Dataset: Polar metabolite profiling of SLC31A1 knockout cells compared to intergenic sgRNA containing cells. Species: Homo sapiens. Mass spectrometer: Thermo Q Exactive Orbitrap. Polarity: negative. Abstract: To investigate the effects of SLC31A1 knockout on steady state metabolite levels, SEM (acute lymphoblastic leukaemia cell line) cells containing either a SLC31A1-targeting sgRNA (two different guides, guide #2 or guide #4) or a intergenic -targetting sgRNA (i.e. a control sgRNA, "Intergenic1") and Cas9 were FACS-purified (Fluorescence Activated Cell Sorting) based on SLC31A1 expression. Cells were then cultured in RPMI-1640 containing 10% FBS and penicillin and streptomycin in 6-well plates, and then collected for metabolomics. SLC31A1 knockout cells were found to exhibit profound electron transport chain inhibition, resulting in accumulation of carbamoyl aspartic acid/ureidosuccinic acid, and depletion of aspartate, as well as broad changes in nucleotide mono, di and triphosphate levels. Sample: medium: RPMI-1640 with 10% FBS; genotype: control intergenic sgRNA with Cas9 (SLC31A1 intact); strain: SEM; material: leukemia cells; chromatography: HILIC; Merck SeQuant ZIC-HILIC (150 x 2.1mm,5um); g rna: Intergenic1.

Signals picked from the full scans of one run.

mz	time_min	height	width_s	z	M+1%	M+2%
305.978	4.69	1.7e6	13	-	-	-
178.987	4.71	2.1e6	28	-	-	-
244.007	4.71	1.5e6	6	-	-	-
200.983	4.73	1.9e6	18	-	-	-
146.007	4.73	1.4e6	9	-	-	-
229.016	4.77	2.1e6	38	-	-	-
192.979	4.79	2.2e6	22	-	-	-
215.987	4.81	2.0e6	18	-	-	-
88.218	4.81	1.4e6	10	-	-	-
141.985	4.88	2.1e6	28	-	-	-
310.977	4.88	2.0e6	11	-	-	-
394.884	4.90	2.0e6	17	-	-	-
230.995	4.90	2.0e6	13	-	-	-
194.011	4.90	1.7e6	6	-	-	-
178.987	4.94	2.4e6	11	-	-	-
219.982	4.94	2.0e6	14	-	-	-
174.014	4.94	1.5e6	8	-	-	-
197.737	4.94	1.5e6	25	-	-	-
202.013	5.00	2.1e6	18	-	-	-
139.030	5.04	2.3e6	30	-	-	-
257.935	5.04	2.1e6	8	-	-	-
153.946	5.05	2.0e6	65	-	-	-
108.003	5.05	1.8e6	11	-	-	-
154.993	5.09	2.3e6	65	-	-	-
205.982	5.09	2.2e6	21	-	-	-
147.015	5.09	2.1e6	23	-	-	-
156.001	5.09	2.1e6	21	-	-	-
76.748	5.09	2.0e6	60	-	-	-
213.987	5.11	2.1e6	10	-	-	-
215.004	5.11	1.5e6	9	-	-	-
307.130	5.13	2.3e6	32	-	-	-
156.996	5.13	1.6e6	22	-	-	-
233.986	5.15	2.2e6	20	-	-	-
395.046	5.17	1.7e6	6	-	-	-
261.989	5.19	2.4e6	9	-	-	-
273.984	5.23	2.3e6	44	-	-	-
88.218	5.23	2.2e6	9	-	-	-
305.978	5.23	2.0e6	10	-	-	-
201.996	5.25	2.1e6	15	-	-	-
138.942	5.27	2.3e6	59	-	-	-
